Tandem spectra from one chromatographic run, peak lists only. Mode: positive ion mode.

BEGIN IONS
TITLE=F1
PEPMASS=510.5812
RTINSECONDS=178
110.071 73
129.102 62
136.076 100
137.078 29
155.082 31
167.083 55
175.119 70
185.052 39
209.105 32
213.088 38
245.080 34
266.120 30
304.160 32
337.199 44
355.162 27
417.245 32
488.280 41
504.258 27
END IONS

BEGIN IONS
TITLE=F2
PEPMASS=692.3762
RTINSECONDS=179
102.055 34
110.071 28
155.081 27
169.097 100
213.085 26
240.133 98
241.081 39
241.136 42
275.207 34
311.173 29
324.118 50
337.187 24
342.128 100
360.142 34
413.165 61
414.160 38
540.000 34
602.021 36
END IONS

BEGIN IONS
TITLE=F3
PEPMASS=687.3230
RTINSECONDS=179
104.054 17
110.070 100
122.070 18
127.087 20
129.102 28
136.083 19
156.077 18
166.064 26
175.124 16
181.106 35
192.075 31
195.081 16
209.103 76
210.107 25
280.143 30
369.177 16
488.287 16
687.315 22
END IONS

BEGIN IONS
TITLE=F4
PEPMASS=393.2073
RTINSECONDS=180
120.081 17
127.091 5
129.100 10
136.073 10
138.089 6
155.082 5
155.118 5
159.091 6
175.086 5
175.114 6
181.095 7
199.068 5
203.045 5
226.117 7
241.084 5
311.168 9
340.158 5
393.208 100
END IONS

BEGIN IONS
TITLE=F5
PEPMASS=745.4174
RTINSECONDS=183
101.075 6
110.071 21
156.078 8
173.090 7
225.122 7
226.124 6
231.097 6
235.117 5
248.120 8
253.166 26
253.205 6
340.200 6
399.239 13
478.265 7
498.310 6
583.289 7
728.395 6
745.416 100
END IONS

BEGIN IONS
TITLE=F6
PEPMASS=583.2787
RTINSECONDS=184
105.066 27
110.069 38
126.055 29
129.066 41
129.102 76
136.074 100
146.056 26
152.054 26
169.136 33
201.085 66
226.156 28
227.066 26
240.139 26
247.104 41
258.108 51
417.247 30
488.276 54
558.016 56
END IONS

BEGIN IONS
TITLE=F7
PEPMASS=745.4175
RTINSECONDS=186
110.071 37
127.085 20
129.103 22
130.105 12
146.059 21
147.079 18
169.097 13
195.091 18
211.151 12
240.128 11
253.168 18
321.670 13
367.163 11
389.195 19
407.703 11
443.255 12
727.422 13
745.419 100
END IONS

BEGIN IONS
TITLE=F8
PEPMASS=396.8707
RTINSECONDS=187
102.053 26
110.071 51
115.959 28
120.080 73
129.102 100
130.086 30
141.100 36
159.089 28
167.088 23
175.117 27
183.145 18
188.071 42
189.068 19
195.085 18
208.072 25
214.123 19
271.175 20
282.116 21
END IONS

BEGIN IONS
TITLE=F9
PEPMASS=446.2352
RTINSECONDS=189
110.071 56
114.089 54
129.102 100
136.062 73
141.101 48
147.112 39
157.096 48
159.088 40
173.128 44
185.092 31
213.158 30
216.120 42
262.139 64
284.121 37
333.170 56
371.156 36
430.224 48
431.231 36
END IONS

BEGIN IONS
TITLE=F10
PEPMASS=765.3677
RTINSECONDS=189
110.069 96
115.087 21
175.119 22
181.109 51
209.104 60
337.197 56
338.198 26
365.193 55
366.198 41
408.228 42
436.227 44
488.173 21
493.255 26
540.001 23
651.802 27
677.960 24
721.945 28
765.364 100
END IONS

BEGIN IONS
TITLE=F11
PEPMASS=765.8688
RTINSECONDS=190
110.071 66
157.096 18
175.118 34
181.108 23
209.103 38
266.122 16
337.163 16
337.196 76
365.190 42
366.194 19
408.233 31
409.234 17
436.228 63
651.807 44
652.307 35
652.811 16
745.387 26
765.873 100
END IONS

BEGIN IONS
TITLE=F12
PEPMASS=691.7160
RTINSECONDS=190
110.071 21
141.102 37
169.096 51
213.087 33
240.132 76
241.081 26
241.132 25
283.175 31
311.169 34
342.127 100
343.138 20
360.136 33
408.218 19
413.168 35
471.330 26
540.003 26
547.338 23
602.017 29
END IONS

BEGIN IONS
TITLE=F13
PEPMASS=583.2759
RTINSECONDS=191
102.055 27
129.065 48
136.075 100
137.077 22
159.074 18
173.090 16
175.117 63
187.069 50
201.085 27
221.090 32
247.108 28
258.106 57
265.117 16
287.131 18
292.127 20
314.169 19
417.244 17
488.280 81
END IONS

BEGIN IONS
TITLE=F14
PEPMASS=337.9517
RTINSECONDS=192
110.071 100
120.080 24
127.088 45
129.102 71
130.086 45
141.101 19
142.086 21
155.082 42
166.060 21
178.133 35
187.109 52
201.122 33
223.154 35
226.153 48
246.181 25
251.152 35
281.198 18
283.176 26
END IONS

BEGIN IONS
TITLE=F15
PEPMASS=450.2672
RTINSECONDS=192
110.071 58
129.101 100
136.076 31
141.064 22
142.086 36
147.110 31
152.059 32
175.118 33
186.128 24
187.107 59
188.110 32
201.121 22
223.152 32
226.150 28
251.146 28
348.162 39
366.175 32
393.210 30
END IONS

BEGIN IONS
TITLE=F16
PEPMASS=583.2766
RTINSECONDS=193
102.053 54
110.071 45
120.081 45
129.064 70
129.101 39
136.075 100
175.118 78
187.071 32
201.120 33
247.108 60
258.106 68
265.117 31
275.102 36
287.134 34
393.179 31
417.246 42
488.280 56
558.012 32
END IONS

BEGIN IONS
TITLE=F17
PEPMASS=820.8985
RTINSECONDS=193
110.068 45
147.074 18
167.082 17
213.085 33
241.081 28
276.151 15
302.138 13
331.059 13
342.127 100
343.132 18
360.140 24
413.164 45
431.176 21
470.227 17
471.226 13
472.269 23
571.267 13
640.360 29
END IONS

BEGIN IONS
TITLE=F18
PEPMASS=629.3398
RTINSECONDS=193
120.079 53
124.102 25
129.102 100
154.050 26
156.073 23
166.083 32
175.122 23
187.070 31
187.103 24
195.111 39
212.101 28
216.133 28
217.080 39
257.129 24
326.171 34
340.195 26
406.736 23
516.299 25
END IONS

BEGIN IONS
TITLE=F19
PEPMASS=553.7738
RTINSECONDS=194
101.105 25
110.071 40
120.081 30
129.101 100
130.085 29
136.062 49
136.078 24
173.088 28
175.120 24
185.089 24
186.122 29
187.144 30
199.068 27
230.148 29
245.075 29
260.197 29
307.139 24
490.227 33
END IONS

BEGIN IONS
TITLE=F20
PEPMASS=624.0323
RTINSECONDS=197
477.988 5
540.005 11
622.029 100
END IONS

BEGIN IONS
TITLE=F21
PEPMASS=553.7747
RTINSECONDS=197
102.055 36
114.052 31
129.103 100
130.106 38
136.077 30
147.112 59
159.078 37
215.136 29
217.079 50
227.065 65
230.149 38
243.094 39
245.079 53
258.104 28
260.196 35
261.094 34
358.116 30
376.117 29
END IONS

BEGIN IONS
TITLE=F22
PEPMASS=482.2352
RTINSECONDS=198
110.071 31
115.086 19
129.102 23
130.066 15
132.080 16
136.075 48
147.076 22
159.091 100
160.093 17
170.061 11
181.107 15
186.122 15
187.085 13
209.104 13
248.115 10
266.125 16
337.195 9
354.699 9
END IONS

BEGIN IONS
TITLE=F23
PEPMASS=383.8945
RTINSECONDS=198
110.070 100
129.101 39
143.116 19
147.112 14
156.075 24
171.113 13
171.148 43
181.107 16
186.087 37
192.075 13
199.144 15
209.101 29
228.133 20
257.124 20
266.161 15
284.172 37
325.185 16
355.203 18
END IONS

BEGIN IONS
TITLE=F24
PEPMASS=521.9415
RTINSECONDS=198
120.079 22
129.064 20
129.101 48
130.047 23
136.076 100
167.117 20
175.117 24
181.095 24
186.123 24
201.122 23
240.132 37
258.142 35
259.149 19
268.131 20
280.122 24
316.673 31
317.170 21
330.670 25
END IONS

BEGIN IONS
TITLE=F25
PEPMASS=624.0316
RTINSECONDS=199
477.987 5
540.005 11
558.015 4
622.029 100
END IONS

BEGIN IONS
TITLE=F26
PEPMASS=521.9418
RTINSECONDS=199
120.080 27
129.102 60
136.075 100
147.112 25
155.082 23
169.132 22
181.096 29
185.126 26
200.100 23
201.124 26
257.159 30
258.146 45
268.147 23
271.140 23
283.175 22
292.129 27
316.671 24
330.669 36
END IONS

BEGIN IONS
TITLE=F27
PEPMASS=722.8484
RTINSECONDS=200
102.054 33
110.070 35
129.101 52
136.076 21
155.082 23
159.091 100
185.095 21
201.117 16
210.129 17
235.119 17
323.176 18
355.176 20
510.703 17
569.286 20
603.323 18
622.030 18
673.732 17
722.841 27
END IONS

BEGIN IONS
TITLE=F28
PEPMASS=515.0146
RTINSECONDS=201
110.071 72
120.080 79
129.102 65
136.075 100
159.088 31
166.065 30
171.112 50
173.091 22
181.097 46
185.091 23
186.122 39
192.076 38
195.112 34
209.101 34
249.122 26
258.141 38
343.175 23
346.159 30
END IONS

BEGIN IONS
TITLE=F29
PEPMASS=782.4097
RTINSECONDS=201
129.102 100
136.076 42
146.066 40
186.122 82
252.132 42
258.140 43
297.154 58
315.166 52
349.159 46
434.241 44
438.231 35
462.231 59
501.265 50
501.778 34
545.268 40
563.279 49
564.287 48
782.411 64
END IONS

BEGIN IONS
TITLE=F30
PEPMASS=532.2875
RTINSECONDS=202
104.053 16
120.080 19
129.102 49
136.073 27
158.091 35
167.083 18
169.131 16
171.075 13
172.104 16
173.128 18
175.118 57
203.063 15
217.133 16
245.091 16
258.132 17
271.178 33
402.218 15
532.289 100
END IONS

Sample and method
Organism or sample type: Homo sapiens
Mass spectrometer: maXis
Study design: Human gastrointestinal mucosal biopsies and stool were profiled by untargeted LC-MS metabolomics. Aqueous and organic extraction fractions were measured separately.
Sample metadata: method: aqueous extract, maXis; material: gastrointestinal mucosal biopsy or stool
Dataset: Human dataset
Repository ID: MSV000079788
